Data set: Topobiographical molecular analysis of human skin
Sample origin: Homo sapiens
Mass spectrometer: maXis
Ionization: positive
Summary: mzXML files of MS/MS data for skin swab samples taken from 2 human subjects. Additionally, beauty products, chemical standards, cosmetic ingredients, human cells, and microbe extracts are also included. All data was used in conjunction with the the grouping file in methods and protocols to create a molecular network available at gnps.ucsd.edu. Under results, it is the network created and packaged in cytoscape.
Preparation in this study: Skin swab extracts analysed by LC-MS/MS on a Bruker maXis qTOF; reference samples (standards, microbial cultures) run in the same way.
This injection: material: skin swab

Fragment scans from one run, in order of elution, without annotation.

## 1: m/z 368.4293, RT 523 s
131.0837 3.5
183.0953 3.5
242.8438 3.5
248.2396 3.5
327.0671 2.8
355.0672 3.7
366.1382 20.9
368.4242 100.0

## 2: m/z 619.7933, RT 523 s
115.1123 17.4
117.0901 17.5
173.1534 41.0
175.1337 21.8
233.1763 23.8
269.7197 20.1
272.1974 14.8
298.7408 38.7
327.7590 24.8
385.8015 13.4
617.4697 70.7
617.8056 100.0
618.1384 36.7
619.7912 20.5

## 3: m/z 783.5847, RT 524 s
115.1093 3.8
117.0906 6.0
173.1540 14.2
175.1314 6.4
184.0708 6.0
233.1720 7.3
291.2156 4.0
311.2110 3.8
772.0823 3.8
772.5948 5.3
773.0683 4.6
780.5958 83.8
781.0967 100.0
781.5971 55.3

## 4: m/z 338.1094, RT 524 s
199.0644 18.8
227.1466 22.8
265.2483 22.8
338.1047 100.0

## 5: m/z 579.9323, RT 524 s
115.1124 13.5
173.1534 14.6
233.1767 8.1
243.1787 8.6
269.7194 7.5
327.7606 9.4
568.9329 43.0
569.4308 18.8
571.4136 14.0
571.9152 10.7
572.4139 7.4
577.4454 58.2
577.9474 66.7
579.9243 100.0

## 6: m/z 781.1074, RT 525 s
115.1124 52.9
173.1538 100.0
174.1543 25.0
175.1316 29.4
184.0762 33.1
231.1968 60.3
233.1719 87.6
313.2006 33.1
365.1350 25.7
485.3454 30.2
737.4995 25.0
772.0884 42.7
772.5950 25.0
775.5579 26.5

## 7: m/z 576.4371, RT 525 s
115.1122 23.6
173.1560 40.9
231.1970 17.2
233.1762 19.2
234.0753 11.8
270.2156 13.3
272.1932 17.7
365.7705 11.8
560.4315 13.3
568.9352 100.0
569.4338 43.8
569.9340 16.7
571.4164 32.0
576.4391 16.7

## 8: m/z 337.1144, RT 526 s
107.9703 95.5
209.1441 100.0

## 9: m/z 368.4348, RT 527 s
129.9886 14.3
135.1110 12.5
164.0415 12.5
188.1902 13.7
227.1346 12.5
289.0504 13.1
327.0911 12.5
366.1359 100.0

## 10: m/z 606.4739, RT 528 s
115.1123 9.8
117.0914 15.0
173.1539 29.6
174.1408 11.2
175.1333 13.7
203.1645 17.7
204.1519 11.3
231.1928 9.6
233.1729 13.5
261.2065 10.3
291.2191 19.6
597.9620 16.9
598.4601 11.2
606.4680 100.0

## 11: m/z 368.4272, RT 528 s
106.9460 3.6
184.8884 3.9
324.3234 3.4
366.1385 24.7
366.2370 3.2
366.3146 3.4
366.4097 3.6
368.4243 100.0

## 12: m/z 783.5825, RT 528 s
115.1123 11.0
116.1167 5.9
117.0917 9.7
173.1524 20.5
175.1300 6.8
184.0732 7.2
233.1700 5.9
289.2369 6.1
365.1371 11.7
773.0828 5.6
780.5940 93.5
781.0933 100.0
781.5938 60.0
783.5709 91.3

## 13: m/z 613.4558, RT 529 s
115.1108 44.7
117.0916 48.8
173.1536 100.0
175.1335 56.5
231.1935 28.1
232.1926 25.2
233.1754 56.9
291.2171 28.5
292.2204 27.2
298.7421 50.4
349.2589 30.1
356.7818 30.5
611.4248 80.5
611.9263 52.4

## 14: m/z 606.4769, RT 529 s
115.1112 34.8
117.0905 59.8
145.1184 22.1
173.1541 46.3
175.1308 75.4
231.1959 20.5
234.1787 47.9
241.1999 18.0
298.7392 18.4
597.9547 100.0
598.4562 37.3
598.9620 26.2
599.4523 23.0
600.4354 32.0

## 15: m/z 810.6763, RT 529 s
117.0921 11.5
145.1222 100.0
184.0725 11.1
186.1204 10.2
217.1766 38.5
289.2376 45.1
433.3489 19.7
434.3435 11.1
623.5067 14.3
649.5229 11.1
793.6475 13.9
794.6488 16.8
808.5743 13.9
810.6777 23.4

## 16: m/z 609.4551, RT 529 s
117.0903 35.8
173.1532 46.8
175.1326 19.3
231.1942 16.9
233.1732 21.2
269.7198 15.8
597.9540 33.6
598.4523 32.2
600.4343 28.0
600.9345 16.6
606.4688 55.1
606.9686 97.6
607.4673 35.9
609.4476 100.0

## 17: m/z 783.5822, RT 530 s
115.1117 8.0
116.1162 5.7
117.0911 6.6
173.1545 14.7
175.1323 5.9
184.0755 5.9
231.1962 9.7
233.1757 8.9
365.1422 6.4
772.0802 5.2
780.5936 98.3
781.0964 82.4
781.5974 46.5
783.5718 100.0

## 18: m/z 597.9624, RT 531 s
115.1117 25.8
117.0899 24.2
173.1541 41.4
231.1942 18.8
243.1751 14.8
269.7158 17.6
270.2214 16.8
289.2372 15.6
290.2348 14.1
291.2209 14.5
310.3075 14.8
327.7571 18.0
328.2661 17.6
597.9536 100.0

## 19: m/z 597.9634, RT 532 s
115.1132 34.1
117.0908 26.4
173.1543 84.3
174.1612 13.6
175.1349 18.7
212.1815 16.6
231.1953 24.3
233.1748 22.0
243.1694 14.0
269.7193 28.5
298.7399 29.4
356.7809 23.1
429.2835 17.2
597.9553 100.0

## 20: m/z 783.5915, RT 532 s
115.0722 8.0
115.1106 11.8
117.0913 14.6
173.1527 20.0
175.1343 18.0
184.0764 8.8
185.1336 8.2
231.1933 11.8
233.1718 8.0
291.2168 10.4
780.5946 69.5
780.9120 8.2
781.0920 100.0
781.5996 51.3

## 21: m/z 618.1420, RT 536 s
115.1113 74.3
117.0903 86.6
173.1537 88.1
175.1329 43.7
231.1943 50.6
233.1746 88.4
241.1992 41.9
243.1775 33.8
269.7176 55.7
272.1986 40.7
298.7427 47.6
299.2414 35.9
356.7799 34.1
618.1360 100.0

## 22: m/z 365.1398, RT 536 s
243.0976 3.8
282.2261 2.5
282.8109 2.5
293.0052 2.8
365.1355 100.0

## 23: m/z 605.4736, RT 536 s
115.1126 26.1
117.0926 42.0
173.1548 36.7
175.1333 12.0
231.1947 18.4
233.1749 24.9
261.2009 16.1
298.7414 15.5
597.9532 100.0
598.4569 41.2
598.9567 15.1
599.4508 13.5
600.4296 26.3
600.9347 14.9

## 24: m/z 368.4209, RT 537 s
244.0966 3.9
366.1388 19.1
368.4246 100.0

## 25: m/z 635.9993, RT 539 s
173.1517 40.6
269.7145 13.5
283.2622 35.3
307.7480 13.0
626.9738 26.1
629.1334 15.0
632.4285 38.2
632.5787 15.5
632.7676 14.0
633.1669 14.5
633.4341 27.5
634.1375 24.2
634.4749 32.9
635.9905 100.0

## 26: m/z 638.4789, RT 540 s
117.0909 17.7
173.1521 24.6
269.7272 16.3
298.7467 10.5
356.7902 13.7
503.3785 10.5
619.4579 14.1
626.9765 24.6
627.9767 11.9
629.9584 13.0
635.4884 100.0
635.9880 94.6
636.4875 58.9
638.4700 98.6

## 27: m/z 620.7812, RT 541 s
115.1102 27.1
117.0919 37.4
173.1535 49.2
175.1316 25.4
231.1944 23.3
233.1739 40.6
269.7195 39.4
298.7394 28.5
327.7603 22.3
617.4670 100.0
617.8035 97.4
618.1353 53.9
618.4678 28.2
619.1213 39.2

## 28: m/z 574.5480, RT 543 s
227.1998 34.3
241.2163 7.0
247.8821 7.7
255.2358 19.2
256.2562 8.4
258.0287 7.7
273.9575 7.3
283.2626 100.0
284.2706 16.8
361.0254 7.3
365.1206 8.4
528.9883 7.7
557.5021 9.8
574.5484 9.1

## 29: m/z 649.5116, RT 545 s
173.8603 26.0
337.0985 100.0
485.3388 26.0
628.1024 57.7
628.4390 63.5
629.1380 27.9
637.4534 25.0
637.9174 27.9
640.9907 41.4
645.9501 63.5
646.1367 26.9
646.4575 53.9
646.9597 35.6
647.4404 30.8

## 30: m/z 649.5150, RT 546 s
173.1523 15.3
337.1066 35.0
347.2833 14.9
365.1302 14.1
628.0964 17.3
628.7703 19.3
629.1108 18.1
640.9875 14.9
641.5016 17.7
641.9827 18.9
645.9532 25.3
646.4526 15.3
647.4224 15.7
649.5057 100.0

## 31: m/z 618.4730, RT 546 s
115.1117 65.6
117.0905 61.2
173.1535 100.0
214.1537 37.6
231.1942 44.3
233.1738 75.5
241.1974 25.5
269.7193 66.6
272.1958 33.9
291.2169 25.8
298.7405 72.5
327.7608 42.1
330.2390 29.5
356.7809 27.2

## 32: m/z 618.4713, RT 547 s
115.1116 44.4
117.0914 36.9
173.1532 100.0
174.1585 30.1
175.1322 32.5
231.1951 33.4
233.1759 54.4
269.7194 39.5
270.2220 26.6
291.2145 22.2
298.7409 57.0
327.7623 23.8
328.2621 30.6
618.4715 42.8

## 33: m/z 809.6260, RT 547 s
115.1118 100.0
117.0873 70.0
173.1531 66.6
175.1402 80.0
186.1232 76.7
226.9548 73.3
227.0597 66.6
233.1777 83.4
272.1900 80.0
336.7717 73.3
371.2500 76.7
483.3706 83.4
522.2562 73.3
641.4685 80.0

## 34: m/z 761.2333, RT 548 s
108.0824 30.8
117.0924 40.1
184.0721 41.8
233.1709 24.2
505.3300 31.9
621.4242 26.4
679.4562 26.4
680.4626 22.5
753.5473 34.1
753.8979 28.6
757.5699 26.4
759.0325 28.6
759.2303 100.0
759.5699 76.9

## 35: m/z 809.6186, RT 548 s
115.1099 14.3
117.0914 20.3
173.1168 11.3
173.1516 26.0
175.1306 16.0
227.2005 22.9
332.8717 10.0
348.2846 10.0
429.2701 10.4
436.2349 10.4
592.5258 10.4
801.6063 11.3
802.3131 11.3
809.6152 100.0

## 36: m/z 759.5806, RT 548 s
117.0903 79.3
175.1316 24.4
186.1240 27.5
233.1719 28.7
389.2549 41.5
467.8157 25.0
505.3308 31.1
506.3362 23.2
628.0871 29.9
679.4629 50.6
738.4904 21.3
753.8917 23.8
755.5391 23.2
759.5702 100.0

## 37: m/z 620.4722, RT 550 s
117.0919 33.3
173.1535 44.9
175.1324 21.3
214.1546 17.1
231.1972 25.6
233.1753 35.3
269.7194 35.9
270.2202 14.9
298.7415 28.9
327.7600 18.4
617.4675 100.0
617.8019 97.9
618.1389 48.3
618.4730 13.6

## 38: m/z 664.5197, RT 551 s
117.0907 10.9
124.0842 7.5
173.1526 14.5
175.1302 12.8
231.2005 13.6
339.2570 8.9
357.2951 8.6
393.9517 7.5
655.9979 8.4
656.5113 9.2
657.0056 10.3
657.5074 7.5
662.8250 13.6
664.5116 100.0

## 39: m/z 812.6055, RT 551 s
117.0916 13.5
173.1523 23.3
185.1325 12.6
231.1957 9.3
233.1740 7.8
269.7211 6.2
289.2375 8.6
299.2383 6.4
801.1020 10.2
809.3110 6.4
809.6132 81.2
810.1138 100.0
810.5474 6.9
810.6168 47.5

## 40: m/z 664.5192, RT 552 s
108.0839 4.4
173.1542 16.2
174.1549 5.6
175.1372 5.4
231.1989 4.3
337.0990 5.0
338.1008 4.8
495.2593 9.0
496.2752 4.7
655.9979 18.5
656.4997 5.8
656.9926 7.8
662.5231 5.6
664.5126 100.0

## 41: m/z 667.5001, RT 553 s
107.9681 6.4
115.1116 14.7
117.0933 8.0
173.1530 19.8
232.2029 6.9
655.9937 10.9
656.5003 17.8
659.1470 8.2
659.4703 9.3
664.0185 12.4
664.5112 100.0
665.0109 96.4
665.1846 6.9
665.5095 32.7

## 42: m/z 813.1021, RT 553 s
117.0892 17.3
173.1548 28.0
175.1343 10.1
231.1937 18.4
233.1729 13.2
311.2233 8.7
327.7587 9.0
621.4080 8.5
802.0901 8.7
809.6101 90.8
810.1177 100.0
810.6188 81.4
811.1186 28.0
813.0941 59.9

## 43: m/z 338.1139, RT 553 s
151.0967 84.0
224.1510 88.0
336.1952 100.0

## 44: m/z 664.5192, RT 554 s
115.1117 6.2
117.0905 2.5
173.1532 6.4
175.1318 3.6
233.1746 2.9
301.2169 3.0
347.2819 3.5
370.2570 2.8
495.2692 5.5
655.9973 18.6
656.5003 12.1
656.9934 8.3
658.4785 7.4
664.5103 100.0

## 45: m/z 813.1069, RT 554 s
115.1113 8.6
117.0906 9.0
173.1519 26.1
174.1609 9.0
175.1327 9.4
231.1942 9.6
311.2195 7.3
801.0919 9.4
809.6113 100.0
810.1149 81.9
810.6187 43.2
811.1122 15.5
811.5190 8.1
813.0953 50.1

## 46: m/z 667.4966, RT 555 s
115.1120 9.8
117.0912 6.5
173.1536 13.5
231.1951 5.9
269.7239 4.7
655.9956 13.6
656.4963 15.9
657.0018 8.4
658.4764 8.5
658.9714 4.5
664.5120 100.0
665.0115 100.0
665.5117 45.3
667.4902 91.2

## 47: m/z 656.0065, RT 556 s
115.1108 40.2
173.1536 100.0
214.1568 32.1
231.1945 58.5
233.1759 33.3
241.2004 38.3
270.2205 32.1
301.2201 40.2
309.2795 38.3
327.7557 33.9
357.2878 25.1
443.8377 25.1
501.8900 24.5
654.4930 24.5

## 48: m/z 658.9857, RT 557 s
115.1134 29.4
117.0911 28.3
173.1546 100.0
231.1968 37.8
241.2041 25.2
243.1744 24.5
269.7178 24.1
301.2183 26.2
309.2791 23.4
327.7653 24.5
655.9971 61.5
656.4974 91.9
657.0019 35.0
658.9771 33.9

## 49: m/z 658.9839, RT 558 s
115.1112 27.3
117.0915 30.3
173.1550 81.7
231.1929 33.3
233.1753 30.7
243.1786 25.3
272.2004 18.7
301.2210 22.3
309.2810 26.7
356.7854 19.3
655.9951 99.3
656.4973 100.0
656.5611 17.3
656.9987 65.7

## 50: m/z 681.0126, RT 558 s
117.0916 15.4
231.2015 14.7
280.2634 25.4
337.1050 38.5
338.1136 12.7
365.1351 69.6
366.1384 23.4
663.4490 18.1
677.9550 15.1
678.4626 16.4
678.5266 100.0
678.6387 35.1
679.0231 44.5
681.0032 52.2

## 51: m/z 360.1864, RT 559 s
105.0347 19.3
107.9658 12.7
145.0490 3.4
150.0552 3.1
163.0759 100.0
164.0785 2.1
213.0555 3.8
224.8805 2.8
273.8788 3.6
312.0219 3.3

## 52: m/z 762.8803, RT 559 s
117.0908 21.3
175.1339 19.2
447.2929 30.6
505.3322 25.0
563.3712 18.4
621.4147 27.6
755.8690 15.2
759.2363 34.3
759.5703 51.4
759.9092 44.4
760.2357 35.3
760.8843 93.9
761.2229 100.0
762.8769 62.6

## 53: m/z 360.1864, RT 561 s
105.0332 18.2
107.9667 16.7
111.0179 4.7
158.9606 2.6
163.0754 100.0
164.0753 15.7
164.1077 4.3
165.0846 6.0
191.1253 4.3
192.9440 6.2
353.8312 4.1
357.2839 3.6
358.2579 3.2

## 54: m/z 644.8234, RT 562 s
173.1535 26.4
175.1286 20.1
231.1956 16.1
233.1738 31.1
327.7582 23.6
600.4355 18.1
636.8209 27.2
637.1595 28.7
637.4758 25.2
638.4628 16.5
638.8025 35.8
642.4920 30.7
642.8270 100.0
643.1575 56.3

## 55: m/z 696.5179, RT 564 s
173.1542 19.6
175.1341 13.6
269.7123 14.0
349.2645 16.4
610.9156 11.2
678.6480 19.2
685.0226 25.6
686.0183 12.4
691.5128 11.2
693.0019 16.8
693.5275 100.0
694.0323 91.2
694.5342 52.0
696.5096 54.8

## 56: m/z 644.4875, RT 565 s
173.1534 19.0
175.1323 19.7
234.1811 25.5
269.7199 15.5
270.2227 22.4
619.1281 15.5
636.8172 60.0
637.1559 26.6
637.4783 29.0
638.4669 21.7
638.8042 30.0
639.1300 24.1
642.4901 91.4
642.8234 100.0

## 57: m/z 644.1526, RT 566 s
115.1114 12.3
117.0908 20.2
173.1564 18.6
174.1551 15.3
231.1926 12.8
233.1728 34.4
636.8148 24.6
637.1471 38.8
637.4782 13.4
637.8223 13.7
638.4623 20.8
638.8057 26.5
642.4865 100.0
644.1453 92.6

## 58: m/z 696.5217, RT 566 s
115.1114 11.1
117.0889 8.2
173.1534 17.1
174.1577 5.2
231.1957 11.8
289.2368 6.3
678.6313 5.5
685.0193 14.2
685.5145 11.8
686.0104 5.9
692.5194 5.7
693.5294 100.0
694.0315 84.8
694.5303 32.8

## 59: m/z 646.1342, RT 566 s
115.1116 17.0
173.1545 14.8
231.1960 17.4
301.2176 11.0
637.1417 15.0
638.8005 17.2
642.4880 15.7
642.8279 54.1
643.1562 30.5
643.4922 14.1
643.8225 14.1
644.1404 84.3
644.4744 100.0
646.1295 45.0

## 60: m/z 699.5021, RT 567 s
115.1138 5.4
117.0908 6.3
173.1523 8.7
231.1937 3.7
255.1623 3.6
543.3802 4.0
687.4966 5.2
695.4914 5.5
695.5380 4.0
696.0103 62.4
696.5108 100.0
696.5885 6.2
697.0099 74.8
697.5095 16.6
